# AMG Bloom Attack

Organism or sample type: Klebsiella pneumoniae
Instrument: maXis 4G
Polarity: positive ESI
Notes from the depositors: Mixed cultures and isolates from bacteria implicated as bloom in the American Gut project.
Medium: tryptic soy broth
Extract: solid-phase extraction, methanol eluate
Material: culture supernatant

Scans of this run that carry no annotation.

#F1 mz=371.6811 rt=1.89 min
strong (>30%): 136.075
medium (5-30%): 320.171 329.030 292.172 91.053 137.077 195.121 119.047 233.128 157.111

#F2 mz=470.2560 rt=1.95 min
strong (>30%): 244.128 181.134
medium (5-30%): 227.087 245.130 147.076 209.128 199.091 153.141 181.097 452.250

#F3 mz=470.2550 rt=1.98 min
strong (>30%): 244.129 181.133
medium (5-30%): 151.086 199.090 227.086 147.077 245.133 209.127 123.091 171.097

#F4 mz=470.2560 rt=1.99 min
strong (>30%): 244.130 181.133
medium (5-30%): 227.083 245.132 209.128 147.077 199.090 153.139 151.086
weak (<5%): 130.049

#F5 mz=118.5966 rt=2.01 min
strong (>30%): 118.597
weak (<5%): 94.064 96.995

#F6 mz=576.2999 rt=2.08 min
strong (>30%): 314.171 576.299 217.118
medium (5-30%): 419.719 266.125 110.070 155.092 235.118 315.173 363.177

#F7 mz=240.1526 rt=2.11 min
strong (>30%): 110.071 86.095 166.061
medium (5-30%): 235.120 234.122 223.156 229.152 178.134 156.079 87.098

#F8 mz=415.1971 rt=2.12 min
strong (>30%): 136.076
medium (5-30%): 227.114 239.103 407.204 244.140 137.077 119.049 91.054 354.676
weak (<5%): 76.038

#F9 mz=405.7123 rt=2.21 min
strong (>30%): 136.076 244.130
medium (5-30%): 129.102 91.054 147.076 147.044 119.049 181.098 84.080 137.078

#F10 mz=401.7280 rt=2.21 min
strong (>30%): 136.076 244.130 84.080 129.102 147.077
medium (5-30%): 299.208 338.848 119.048 227.103 91.054

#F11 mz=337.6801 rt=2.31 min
strong (>30%): 244.130 143.118
medium (5-30%): 147.076 233.129 130.049 171.113 261.124 227.104 136.075 84.044

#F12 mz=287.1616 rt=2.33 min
strong (>30%): 116.070 214.130 142.098
medium (5-30%): 186.135 112.086 127.087 169.108 120.080 155.082 197.104

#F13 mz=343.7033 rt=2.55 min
strong (>30%): 229.155 214.130 142.097
medium (5-30%): 156.095 169.108 311.183 186.135 112.087 120.080 230.158

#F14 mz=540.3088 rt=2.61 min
strong (>30%): 215.139 200.139
medium (5-30%): 86.096 183.149 228.134 155.118 417.739 211.145 141.102 216.142

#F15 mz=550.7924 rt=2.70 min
strong (>30%): 230.114 136.075
medium (5-30%): 365.219 235.144 155.081 337.224 217.133 231.117 213.087 183.149

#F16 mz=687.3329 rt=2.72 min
strong (>30%): 229.155 685.371 684.371 218.092
medium (5-30%): 331.176 440.250 212.103 217.082 230.158 288.119

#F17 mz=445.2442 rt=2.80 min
strong (>30%): 136.075 229.155 383.229 235.145
medium (5-30%): 399.202 217.134 155.081 245.129 286.177 263.140

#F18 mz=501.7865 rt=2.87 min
strong (>30%): 229.155 185.164 136.075 383.229 86.096 213.160
medium (5-30%): 217.133 155.082 399.203 120.080

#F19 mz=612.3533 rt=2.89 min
strong (>30%): 174.066 287.150 245.117 199.144 344.181
medium (5-30%): 259.156 120.080 171.149 583.323 342.181

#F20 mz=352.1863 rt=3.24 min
strong (>30%): 235.107 352.186 179.117
medium (5-30%): 194.117 236.110 123.055 180.121
weak (<5%): 116.070

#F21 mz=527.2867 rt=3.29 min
strong (>30%): 200.070 271.142 299.138
medium (5-30%): 229.154 172.075 201.075 300.145 185.046
weak (<5%): 272.143 120.080

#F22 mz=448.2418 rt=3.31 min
strong (>30%): 120.079
medium (5-30%): 216.101 420.195 215.081 265.151 170.099 86.096 402.185 188.068 146.096

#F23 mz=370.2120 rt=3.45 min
strong (>30%): 273.135 229.157 301.133 206.058 178.060
medium (5-30%): 274.136 253.149 275.137 183.145 177.034

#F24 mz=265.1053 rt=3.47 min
strong (>30%): 265.108
medium (5-30%): 244.168 250.135 110.072 246.128 178.083 173.009 134.054 179.949 192.082

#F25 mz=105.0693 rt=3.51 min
strong (>30%): 105.069
medium (5-30%): 103.046

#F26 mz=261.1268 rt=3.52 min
strong (>30%): 261.125
medium (5-30%): 107.048 137.078 84.960 237.110 136.075 147.042 85.079 155.082 119.048

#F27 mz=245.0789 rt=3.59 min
strong (>30%): 245.079
medium (5-30%): 120.079 154.072 121.085 203.160
weak (<5%): 198.230 226.196 236.026 215.037 229.111

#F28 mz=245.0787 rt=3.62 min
strong (>30%): 245.080
medium (5-30%): 120.080 154.071
weak (<5%): 227.787 186.081 155.983 103.009 221.069 147.072 217.136

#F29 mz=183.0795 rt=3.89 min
strong (>30%): 183.078 105.033
medium (5-30%): 113.963 159.971 84.055 155.998 151.903 84.961 99.952 171.039

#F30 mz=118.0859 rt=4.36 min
strong (>30%): 118.085
medium (5-30%): 94.951

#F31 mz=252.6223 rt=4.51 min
strong (>30%): 154.940 136.932 190.963
medium (5-30%): 246.989 228.981 172.946 209.979 95.047 193.958 125.036

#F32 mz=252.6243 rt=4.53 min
strong (>30%): 136.931 172.952 154.940
medium (5-30%): 118.919 228.978 190.959 208.977 212.912 192.958 153.050

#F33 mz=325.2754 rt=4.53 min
strong (>30%): 325.271
medium (5-30%): 109.102 228.979 88.086 95.089 81.067 97.106 139.100 169.112 211.965

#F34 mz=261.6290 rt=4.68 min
strong (>30%): 107.049 114.095 257.048 209.123 188.054 200.074 237.038 114.036 122.055 136.075

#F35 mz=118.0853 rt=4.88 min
strong (>30%): 118.085
medium (5-30%): 106.025

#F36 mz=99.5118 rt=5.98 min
strong (>30%): 97.009
medium (5-30%): 98.009 87.006 89.000 88.002

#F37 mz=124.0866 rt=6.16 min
strong (>30%): 124.085
medium (5-30%): 115.961

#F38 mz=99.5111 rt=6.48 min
strong (>30%): 97.011 78.999
medium (5-30%): 79.997 97.951 98.005 96.860 74.933

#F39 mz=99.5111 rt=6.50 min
strong (>30%): 97.007 88.003
medium (5-30%): 79.017 98.007 74.938 92.946

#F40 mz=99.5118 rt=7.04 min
strong (>30%): 97.009 88.002 98.009
medium (5-30%): 99.511

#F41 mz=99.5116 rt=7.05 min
strong (>30%): 97.009
medium (5-30%): 88.000 93.954 97.056 78.930

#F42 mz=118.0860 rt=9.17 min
strong (>30%): 118.084
medium (5-30%): 76.931

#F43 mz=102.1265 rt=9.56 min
strong (>30%): 102.127
medium (5-30%): 101.071 102.107

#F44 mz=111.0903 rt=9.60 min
strong (>30%): 97.009 88.003 111.090
medium (5-30%): 106.014
weak (<5%): 92.999

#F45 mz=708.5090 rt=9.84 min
strong (>30%): 663.452 495.267 439.202 664.457
medium (5-30%): 496.270 551.330 607.389 327.077 383.141 608.393

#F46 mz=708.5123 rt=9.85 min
strong (>30%): 663.452 664.458 495.267
medium (5-30%): 607.390 439.201 327.077 496.269 551.323 251.046 708.511

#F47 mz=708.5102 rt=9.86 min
strong (>30%): 663.453 495.266 664.456 607.388
medium (5-30%): 439.203 496.268 327.078 551.327 708.508 383.140

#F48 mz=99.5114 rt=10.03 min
strong (>30%): 97.008 88.004
medium (5-30%): 98.006 92.946 96.009
weak (<5%): 89.003

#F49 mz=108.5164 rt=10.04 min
strong (>30%): 96.008 87.003
medium (5-30%): 97.009 106.014 105.014 86.006 98.013 88.003 95.008
weak (<5%): 93.955

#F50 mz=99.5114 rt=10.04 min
strong (>30%): 97.008 88.003
medium (5-30%): 89.002 98.007 96.008
weak (<5%): 87.004

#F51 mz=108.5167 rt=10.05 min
strong (>30%): 96.008 87.004
medium (5-30%): 105.014 95.010 77.997 86.005 106.014 97.008

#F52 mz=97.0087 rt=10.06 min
strong (>30%): 87.003
medium (5-30%): 77.997 77.936

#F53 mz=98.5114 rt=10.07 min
strong (>30%): 96.009 87.003
medium (5-30%): 95.012 97.009 86.006 77.998 90.946

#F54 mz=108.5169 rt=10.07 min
strong (>30%): 87.004 96.008
medium (5-30%): 86.005 105.013 95.011 97.009

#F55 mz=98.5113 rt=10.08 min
strong (>30%): 87.003 96.008
medium (5-30%): 95.012 77.997 90.947
weak (<5%): 86.006 97.007

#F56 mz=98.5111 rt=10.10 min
strong (>30%): 96.008 87.003
medium (5-30%): 90.949 86.006

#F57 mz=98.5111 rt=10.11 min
strong (>30%): 96.008 87.003
medium (5-30%): 97.007 86.006
weak (<5%): 90.947

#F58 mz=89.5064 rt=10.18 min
strong (>30%): 87.003
medium (5-30%): 86.006
weak (<5%): 77.998

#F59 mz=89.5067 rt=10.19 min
strong (>30%): 87.003
medium (5-30%): 77.997
weak (<5%): 86.005

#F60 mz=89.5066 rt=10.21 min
strong (>30%): 87.003
medium (5-30%): 77.998 86.006
